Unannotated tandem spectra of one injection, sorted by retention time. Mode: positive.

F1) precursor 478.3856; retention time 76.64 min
- weak [below 15%]: 110.9901 168.1113 279.1689 324.3652 334.1664 417.9241 419.4485 421.2446 436.3093 443.2414 447.3877 469.7831
- strong [above 15% of base peak]: 460.3285 461.3822

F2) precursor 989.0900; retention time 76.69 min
- weak [below 15%]: 356.3775 577.6743 633.6504 689.7609 715.9177 807.8860 823.5314 926.4393 930.0314 943.4611 947.0812 969.8312
- strong [above 15% of base peak]: 971.0690 972.1648

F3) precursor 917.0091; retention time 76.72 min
- weak [below 15%]: 605.8038 882.0840 898.3981
- strong [above 15% of base peak]: 899.1577 900.0808

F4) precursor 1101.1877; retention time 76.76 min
- weak [below 15%]: 754.0394 801.9499 827.9977 829.8702 1027.3219 1038.2571 1043.1843 1060.2374 1065.3923 1085.3541
- strong [above 15% of base peak]: 1048.2446 1066.2800 1083.2919 1084.2709

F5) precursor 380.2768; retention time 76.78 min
- weak [below 15%]: 185.1255 254.1768 267.2293 279.2152 306.2611 321.1605 323.3800 324.2675 326.2583 344.2730 345.9264 350.0862
- strong [above 15% of base peak]: 362.3714 363.1766

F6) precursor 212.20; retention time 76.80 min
- weak [below 15%]: 135.0718 154.2021 165.1161 169.2136 170.0259 178.1825 180.1428
- strong [above 15% of base peak]: 72.1015 138.1367 141.0784 150.1253 153.1697 155.1181 195.1906

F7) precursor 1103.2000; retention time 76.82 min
- weak [below 15%]: 1048.1499 1050.2511 1067.2451 1068.2306 1086.2119
- strong [above 15% of base peak]: 1085.1853

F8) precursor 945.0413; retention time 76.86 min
- weak [below 15%]: 925.9733 926.6274
- strong [above 15% of base peak]: 927.3849 928.0817

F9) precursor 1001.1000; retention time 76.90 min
- weak [below 15%]: 279.3325 342.2059 468.5620 580.7551 675.8934 762.5439 772.6986 931.0209 944.3857 965.0881 982.1143
- strong [above 15% of base peak]: 966.1960 983.2130 984.1801

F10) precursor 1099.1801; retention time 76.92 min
- weak [below 15%]: 269.2154 367.3978 844.0612 845.8615 1004.2541 1016.2401 1025.2296 1039.0122 1046.1364 1063.5392 1069.3301
- strong [above 15% of base peak]: 1064.2168 1081.3411 1082.1849

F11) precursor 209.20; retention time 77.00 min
- weak [below 15%]: 139.1540 166.1955 190.1511
- strong [above 15% of base peak]: 149.0159 167.0583 191.0626

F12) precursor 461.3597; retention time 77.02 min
- weak [below 15%]: 113.0811 148.9879 167.0593 443.3979
- strong [above 15% of base peak]: 85.0716 99.1245 141.1089 155.1152 289.1141 303.0872 307.1668 321.2177

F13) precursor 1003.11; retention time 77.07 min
- weak [below 15%]: 245.0705 284.1478 356.3133 512.5798 582.5958 695.0211 877.7782 943.6931 944.9424 949.6230 965.0859 994.4583
- strong [above 15% of base peak]: 985.3665 986.1414

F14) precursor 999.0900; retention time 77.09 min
- weak [below 15%]: 603.8088 697.8007 858.9693 872.9795 899.2703 901.1728 939.2220 943.2453 956.1989 957.2698 962.9792
- strong [above 15% of base peak]: 964.1682 981.0688 982.1658

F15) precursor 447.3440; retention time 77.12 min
- weak [below 15%]: 149.0699
- strong [above 15% of base peak]: 141.1124 289.1174 307.2742

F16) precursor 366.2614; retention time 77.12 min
- weak [below 15%]: 88.1157 88.9451 163.1874 212.1755 282.1790 305.7449 309.7880 320.3112 331.9725 332.9290
- strong [above 15% of base peak]: 309.0477 340.0925 348.4150 349.3807

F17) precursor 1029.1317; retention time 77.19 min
- weak [below 15%]: 283.3355 549.5167 622.7497 722.9615 774.9305 776.7322 957.1848 971.1183 993.0923 994.2281 1000.9545 1009.6083
- strong [above 15% of base peak]: 1011.2785 1012.2512

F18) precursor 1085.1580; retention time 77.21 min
- weak [below 15%]: 832.7483 1011.3573 1025.2347 1032.3002 1049.4103
- strong [above 15% of base peak]: 1050.3463 1067.2581 1068.3522

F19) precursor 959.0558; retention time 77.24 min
- weak [below 15%]: 647.7822 940.1781
- strong [above 15% of base peak]: 646.7468 941.2085 942.1798

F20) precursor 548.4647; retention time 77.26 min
- weak [below 15%]: 179.1556 264.2889 379.3116 409.3184 460.2973 475.4185 492.4433 503.2926 504.5670 520.2130 532.4749
- strong [above 15% of base peak]: 490.3476 530.5007 531.4846

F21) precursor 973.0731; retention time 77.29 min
- weak [below 15%]: 356.4165 594.5464 605.1194 609.5090 650.7184 689.1077 875.1994 901.0594 927.3342 929.2817 938.1299 941.2627
- strong [above 15% of base peak]: 955.1248 956.0547

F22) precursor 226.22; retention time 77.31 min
- weak [below 15%]: 58.0651 152.1897 184.1396 186.0627 194.2289
- strong [above 15% of base peak]: 72.0925 86.0666 164.2055 166.1655 169.1602 180.1815 185.1793 208.2349 209.2443

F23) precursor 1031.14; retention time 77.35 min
- weak [below 15%]: 211.1916 255.8336 351.0088 352.3503 592.7565 634.9490 717.6886 771.8168 968.3801 985.2294 1001.1177
- strong [above 15% of base peak]: 1012.8705 1013.5967 1014.2830

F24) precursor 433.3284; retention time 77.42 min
- weak [below 15%]: 320.9771 322.9807 373.0894 416.4924 433.3348
- strong [above 15% of base peak]: 85.1150 127.0986 141.1489 149.1005 275.1544 289.1148 293.1726 307.2482 415.5049

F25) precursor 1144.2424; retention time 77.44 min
- weak [below 15%]: 500.0291 549.4088 628.7435 834.7057 912.5562 937.5726 1117.0651 1129.2992
- strong [above 15% of base peak]: 892.5073 1089.2805 1090.1963 1109.4779 1127.3280 1128.3926

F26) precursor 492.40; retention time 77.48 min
- weak [below 15%]: 252.1625 303.9714 307.3076 395.3682 416.1259 436.3698 456.3178
- strong [above 15% of base peak]: 388.3773 434.3928 435.2270 447.5304 461.3521 474.5325 475.4684

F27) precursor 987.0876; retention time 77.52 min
- weak [below 15%]: 225.2621 435.2145 631.7603 659.8557 687.7302 716.0040 730.7990 829.0616 952.3026
- strong [above 15% of base peak]: 968.9555 969.5746 970.1852

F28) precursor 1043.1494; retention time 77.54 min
- weak [below 15%]: 694.6352 790.6567 826.5289 899.9929 915.3688 917.9859 925.0084 966.1429 983.0898 986.2555 1007.2128
- strong [above 15% of base peak]: 1008.2726 1025.2997 1026.3049

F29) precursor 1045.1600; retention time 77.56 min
- weak [below 15%]: 227.2700 606.6914 747.9647 762.0145 809.6150 827.7462 829.0679 933.1196 985.9427 988.2321 1036.7129
- strong [above 15% of base peak]: 1010.3917 1027.3759 1028.3416

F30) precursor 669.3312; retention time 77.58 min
- weak [below 15%]: 179.2198 421.3924 440.3422 497.5301 538.7679 550.9638 611.5848 650.8265
- strong [above 15% of base peak]: 277.3278 295.2830 340.0855 552.6949 651.5562 652.4098

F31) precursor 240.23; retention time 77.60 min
- weak [below 15%]: 155.2019 165.1028 166.1298
- strong [above 15% of base peak]: 72.0909 100.1326 164.1926 169.1878 180.1635 181.1107 182.0410 206.2292 207.2386 222.1883 223.1768

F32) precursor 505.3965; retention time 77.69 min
- weak [below 15%]: 233.1121 240.7498 268.1911 314.3179 389.3216 431.3537 449.2441 460.0792
- strong [above 15% of base peak]: 437.3590 445.3645 447.4434 487.5638 488.3785 497.0533

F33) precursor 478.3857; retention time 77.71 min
- weak [below 15%]: 207.1574 309.3092 329.3700 403.2244 421.2726 431.1812 435.3999 446.1572 462.3694 469.4315
- strong [above 15% of base peak]: 167.9397 432.8300 460.3716 461.3743

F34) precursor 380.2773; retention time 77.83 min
- weak [below 15%]: 122.1411 240.1783 251.0226 253.9494 264.3260 319.2611 339.9883 342.2710 345.3040 347.2011
- strong [above 15% of base peak]: 321.2725 335.3186 362.3483 363.4052

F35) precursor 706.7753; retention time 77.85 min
- weak [below 15%]: 184.0569 296.3458 300.3265 339.3542 352.4240 538.6373 618.7792
- strong [above 15% of base peak]: 282.3395 338.3902 548.6656 576.7432 577.6954 578.7285 594.7797

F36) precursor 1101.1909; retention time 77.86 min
- weak [below 15%]: 101.8770 140.8575 211.2061 274.1062 362.7713 378.3890 616.8764 720.8259 754.5230 885.2755 886.2257
- strong [above 15% of base peak]: 173.0950 201.1266 243.8199

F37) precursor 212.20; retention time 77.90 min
- weak [below 15%]: 138.1378 148.1801 149.1932 171.0585 178.0520 190.2167
- strong [above 15% of base peak]: 57.9589 100.1218 142.1871 150.1752 152.1823 166.2176 194.1942 195.1644

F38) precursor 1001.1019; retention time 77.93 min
- weak [below 15%]: 300.3461 572.4282 632.7169 698.6943 703.8576 731.9279 830.2109 840.4019 857.5853 955.1980 966.1413 971.9560
- strong [above 15% of base peak]: 983.1920 984.2910

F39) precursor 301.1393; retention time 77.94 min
- weak [below 15%]: 216.7956 217.1089 240.2313 245.0770 255.3092 278.9346 283.3176 288.7051
- strong [above 15% of base peak]: 282.3140 301.1395

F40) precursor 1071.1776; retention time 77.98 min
- weak [below 15%]: 211.2207 308.6929 712.8464 829.9565 952.4277 982.0633 1011.1397 1041.4128 1052.5809 1055.7175 1062.4095
- strong [above 15% of base peak]: 1036.1825 1053.3817 1054.1833

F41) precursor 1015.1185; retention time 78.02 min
- weak [below 15%]: 356.4404 660.8364 703.7155 716.7958 755.8734 941.0668 955.0543 988.3752
- strong [above 15% of base peak]: 688.0057 716.0334 970.7463 980.3080 997.3851 998.3292

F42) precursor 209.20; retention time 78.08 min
- weak [below 15%]: 139.1433 167.9800
- strong [above 15% of base peak]: 149.0159 167.0443 191.0750

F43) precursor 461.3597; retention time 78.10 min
- weak [below 15%]: 83.0657 113.1019 149.0732 302.1620 443.3139 444.2689
- strong [above 15% of base peak]: 85.1071 99.1030 141.0979 155.1245 289.0641 303.1471 307.2199 321.2399

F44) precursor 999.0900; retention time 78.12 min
- weak [below 15%]: 338.3682 687.9095 717.1027 730.2014 731.0403 875.1150 938.9633 941.1227 961.2113 963.1967 964.1577
- strong [above 15% of base peak]: 981.1258 982.1365 999.0792

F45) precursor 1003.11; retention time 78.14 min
- weak [below 15%]: 372.4359 476.4130 592.7313 765.7504 782.0587 793.8269 888.5032 913.1243 933.1191 968.2017 993.5612
- strong [above 15% of base peak]: 940.8964 985.3345 986.1726

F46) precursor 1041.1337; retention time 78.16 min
- weak [below 15%]: 559.7399 563.6946 865.0920 925.4542 943.2268 957.3263 983.3723 985.6461 1005.3729 1007.4274 1035.3992
- strong [above 15% of base peak]: 1006.2731 1023.3069 1024.3412

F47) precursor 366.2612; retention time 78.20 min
- weak [below 15%]: 88.1033 123.1555 185.0568 212.1881 254.1303 267.1199 279.2449 305.7755 308.1733 349.1992 349.9164
- strong [above 15% of base peak]: 309.1536 340.1892 348.2656

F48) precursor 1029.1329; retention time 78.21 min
- weak [below 15%]: 211.1677 223.2422 239.2442 253.2916 407.3450 664.7917 865.9749 968.7025 992.8594 1010.5510
- strong [above 15% of base peak]: 1011.6081 1012.2600

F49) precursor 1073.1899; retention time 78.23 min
- weak [below 15%]: 268.2340 370.3832 372.4304 463.4522 810.7258 817.6089 897.1536 914.2496 974.3799 985.0476 1038.1141
- strong [above 15% of base peak]: 1054.5659 1055.5679 1056.2123

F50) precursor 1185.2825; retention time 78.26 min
- weak [below 15%]: 511.8218 675.6034 916.1628 939.2141 1023.5524 1109.4215 1128.1162 1129.4048 1131.8644 1149.3716
- strong [above 15% of base peak]: 1059.1511 1150.3488 1167.5494 1168.4045

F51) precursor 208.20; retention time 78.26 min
- strong [above 15% of base peak]: 100.1113 182.1899 206.1897

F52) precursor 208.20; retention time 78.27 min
- strong [above 15% of base peak]: 108.0540 139.1383 149.0636 167.0157 180.2136 181.1368 191.1313

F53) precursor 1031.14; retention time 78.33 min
- weak [below 15%]: 295.3561 356.9128 412.4358 653.9530 671.8483 691.8591 775.9451 916.8977 967.2177 974.2313 996.1722 1000.9691
- strong [above 15% of base peak]: 1013.1227 1014.1791

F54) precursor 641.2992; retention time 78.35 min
- weak [below 15%]: 255.2003 283.3527 338.9364 354.6785 404.1349 431.6632 433.2324 455.5281 524.5945 581.5042 624.9160
- strong [above 15% of base peak]: 267.2123 340.0431 624.2183

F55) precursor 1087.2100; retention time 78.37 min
- weak [below 15%]: 274.1935 485.4101 604.5442 615.4053 774.0579 961.6473 983.3364 992.1190 1044.4120 1051.6791 1054.9661 1081.0768
- strong [above 15% of base peak]: 1069.1888 1070.2448

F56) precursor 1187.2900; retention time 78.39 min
- weak [below 15%]: 697.0839 816.5327 852.6039 956.1537 1048.9462 1139.4492 1151.4823 1152.2888 1179.9813 1184.1531
- strong [above 15% of base peak]: 1132.2434 1169.3778 1170.3492 1185.2848

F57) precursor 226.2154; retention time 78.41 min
- weak [below 15%]: 142.1388 181.2082 184.1436 186.0133
- strong [above 15% of base peak]: 138.0789 141.1370 155.1745 164.1809 166.2076 168.2138 169.1569 180.1928 208.1458 209.1634

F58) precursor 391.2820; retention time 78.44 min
- weak [below 15%]: 71.0533 261.1519
- strong [above 15% of base peak]: 113.1332 149.0070 167.0575 279.1507

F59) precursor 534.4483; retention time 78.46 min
- weak [below 15%]: 280.3174 458.4513 477.5266 498.3583 502.3886 510.9893
- strong [above 15% of base peak]: 141.1354 446.6620 452.4373 474.9648 506.3193 516.4984 517.5427 518.4656

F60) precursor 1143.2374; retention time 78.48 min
- weak [below 15%]: 1090.5093 1108.2946 1125.3083
- strong [above 15% of base peak]: 1126.3154

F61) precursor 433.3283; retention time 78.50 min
- weak [below 15%]: 320.9761 322.9447 415.4488 416.3377
- strong [above 15% of base peak]: 85.1091 99.0932 127.1284 141.1444 149.0881 275.1216 289.1371 293.1691 307.3081

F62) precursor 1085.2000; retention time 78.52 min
- weak [below 15%]: 224.8963 491.2266 567.6421 585.7078 811.2031 986.2578 987.4444 1043.5144 1051.0085 1059.4941 1065.7667
- strong [above 15% of base peak]: 1050.1438 1067.1923 1068.2021

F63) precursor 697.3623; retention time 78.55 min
- weak [below 15%]: 193.1892 305.2396 311.2740 426.2432 566.7218 654.9370 670.6674 678.7778
- strong [above 15% of base peak]: 340.0823 580.7687 680.1865

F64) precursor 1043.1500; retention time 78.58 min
- weak [below 15%]: 225.2009 409.4635 502.2745 687.5953 736.7759 745.0690 788.7988 796.6931 831.7291 924.8951 1007.2902
- strong [above 15% of base peak]: 1008.3235 1025.2437 1026.1407

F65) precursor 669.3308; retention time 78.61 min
- weak [below 15%]: 277.2009 311.3287 410.4243 460.4592 461.6610 524.6758 543.4536 606.7644 609.5186
- strong [above 15% of base peak]: 295.3195 340.0387 552.6457 651.7244 652.4127

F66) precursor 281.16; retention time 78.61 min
- weak [below 15%]: 132.0557 148.0337 281.1572
- strong [above 15% of base peak]: 149.0224 150.0258 151.0272 251.7891 264.2393

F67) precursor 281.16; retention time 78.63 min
- weak [below 15%]: 149.1443 181.1845 221.2164 225.1052 245.2213 264.3120
- strong [above 15% of base peak]: 150.1324 151.1703 205.2155 206.0873 207.0559 263.3170

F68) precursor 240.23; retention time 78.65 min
- weak [below 15%]: 123.1091 136.1589 154.1999 168.1514 183.2270 195.2291 204.1936 212.1212 223.2685
- strong [above 15% of base peak]: 180.1752 181.0384 182.1416 222.1668 240.2277

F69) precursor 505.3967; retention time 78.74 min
- weak [below 15%]: 169.9287 211.1978 281.0956 373.2372 384.3565 408.8065 435.5196 447.2730
- strong [above 15% of base peak]: 124.0825 445.3005 461.4396 487.3903 488.2794 497.1672

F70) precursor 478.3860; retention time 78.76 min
- weak [below 15%]: 375.1968 420.2404 437.0559 446.1903 467.0013 469.4309
- strong [above 15% of base peak]: 168.0049 337.3493 419.1913 421.1463 433.4742 443.5126 460.3549 461.3116

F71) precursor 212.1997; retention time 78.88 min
- weak [below 15%]: 86.9556 98.1060 164.1931 171.1271 180.1488 203.0407
- strong [above 15% of base peak]: 58.0863 140.1637 153.1684 155.1933 166.1533 183.2004 194.1656 195.2455

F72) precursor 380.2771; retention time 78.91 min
- weak [below 15%]: 80.0863 154.1438 183.1755 195.1195 338.9013 342.1164 365.2540
- strong [above 15% of base peak]: 249.9331 288.2920 294.2835 321.3074 362.4165 363.2478 363.9124

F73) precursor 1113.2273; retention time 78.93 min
- weak [below 15%]: 251.2294 370.3718 740.1236 828.9749 860.1693 894.0587 928.7635 979.2383 1060.2867 1077.6378 1078.4537 1094.7372
- strong [above 15% of base peak]: 1095.3759 1096.3730

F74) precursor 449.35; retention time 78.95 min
- weak [below 15%]: 149.0471 393.1563 432.2603
- strong [above 15% of base peak]: 99.1339 100.1355 141.1620 142.1756 143.1835 289.1790 290.1489 291.1633 308.3843 309.2445 431.4693

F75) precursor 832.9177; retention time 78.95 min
- weak [below 15%]: 124.9992 832.9167
- strong [above 15% of base peak]: 184.0725 300.3247 338.3764

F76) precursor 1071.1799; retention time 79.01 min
- weak [below 15%]: 253.2717 337.4062 1035.1422 1052.8643
- strong [above 15% of base peak]: 1054.1653

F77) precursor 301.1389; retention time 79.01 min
- weak [below 15%]: 117.9098 129.1431 148.8365 217.1202 233.1444 240.2315 245.0808 282.3138
- strong [above 15% of base peak]: 301.1393

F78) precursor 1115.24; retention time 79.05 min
- weak [below 15%]: 550.9337 962.0905 1003.7991 1055.4194 1056.2345 1080.3700 1083.3018 1105.6389 1113.3573
- strong [above 15% of base peak]: 602.9050 1052.3138 1096.8640 1097.9009 1098.5065

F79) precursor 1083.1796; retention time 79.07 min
- weak [below 15%]: 712.0961 866.1626 978.0430 985.3640 1011.6310 1021.8425 1026.2129 1027.0372 1039.1431 1041.3132 1047.3143
- strong [above 15% of base peak]: 1048.2919 1065.3561 1066.2526

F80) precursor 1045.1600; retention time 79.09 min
- weak [below 15%]: 311.0609 352.8568 505.4140 535.7507 554.2270 717.8413 854.0747 943.0832 948.2690 954.9373 959.0162 999.6513
- strong [above 15% of base peak]: 1027.1292 1028.2462

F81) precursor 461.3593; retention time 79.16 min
- weak [below 15%]: 83.0886 149.0305 287.9821 403.2899 443.3952
- strong [above 15% of base peak]: 85.1057 99.0865 141.0912 155.0930 289.1206 303.0927 307.1511 321.2056

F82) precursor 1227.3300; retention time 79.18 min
- weak [below 15%]: 311.2406 711.2133 730.2653 778.8882 793.0912 906.2474 1140.3508 1146.4810 1151.4894 1166.7823
- strong [above 15% of base peak]: 1112.7791 1192.2710 1209.4269 1210.5063

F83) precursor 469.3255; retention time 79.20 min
- strong [above 15% of base peak]: 171.0810 329.2431 330.3247 383.2888 409.3650 410.2569 451.6771

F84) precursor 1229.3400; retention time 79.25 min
- weak [below 15%]: 500.7047 629.9673 795.0177 906.1539 963.9338 1169.6425 1174.3993 1178.6241 1199.3042 1220.5375 1227.3842
- strong [above 15% of base peak]: 1193.6575 1211.5856 1212.6134

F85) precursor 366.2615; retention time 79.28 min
- weak [below 15%]: 95.0721 264.2566 281.2747 306.2769 310.2417 334.7081
- strong [above 15% of base peak]: 282.2663 307.2585 308.9518 322.3534 331.6791 340.1061 348.3371 349.3751

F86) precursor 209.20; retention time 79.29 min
- weak [below 15%]: 153.1546
- strong [above 15% of base peak]: 149.0698 167.0480 191.0523

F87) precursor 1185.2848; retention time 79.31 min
- weak [below 15%]: 1167.3938
- strong [above 15% of base peak]: 1168.3556

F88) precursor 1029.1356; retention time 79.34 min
- weak [below 15%]: 871.7227 944.6656 968.9695 993.1635
- strong [above 15% of base peak]: 1011.1749 1012.1744

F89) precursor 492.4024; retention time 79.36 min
- weak [below 15%]: 168.0874 353.2972 406.4400 432.3713 433.3639 435.3002 440.2538 450.5475 484.1198
- strong [above 15% of base peak]: 307.2846 447.5120 474.4331 475.4548 483.4443

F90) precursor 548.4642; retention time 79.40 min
- weak [below 15%]: 227.2829 267.2244 356.1662 407.4503 443.2408 505.1727
- strong [above 15% of base peak]: 211.0463 341.2789 348.8697 490.3510 491.3403 530.6072 531.4649 541.0980

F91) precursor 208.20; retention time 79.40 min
- strong [above 15% of base peak]: 182.1905

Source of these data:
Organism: Homo sapiens
MS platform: LTQ Orbitrap Velos
Run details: extract: MPLEx chloroform phase (lipids); treatment: icMERS-CoV infection; material: primary human microvascular endothelial cells; time: 0 h; method: lipidomics, positive mode, HSS T3 column, LTQ Orbitrap Velos
Study: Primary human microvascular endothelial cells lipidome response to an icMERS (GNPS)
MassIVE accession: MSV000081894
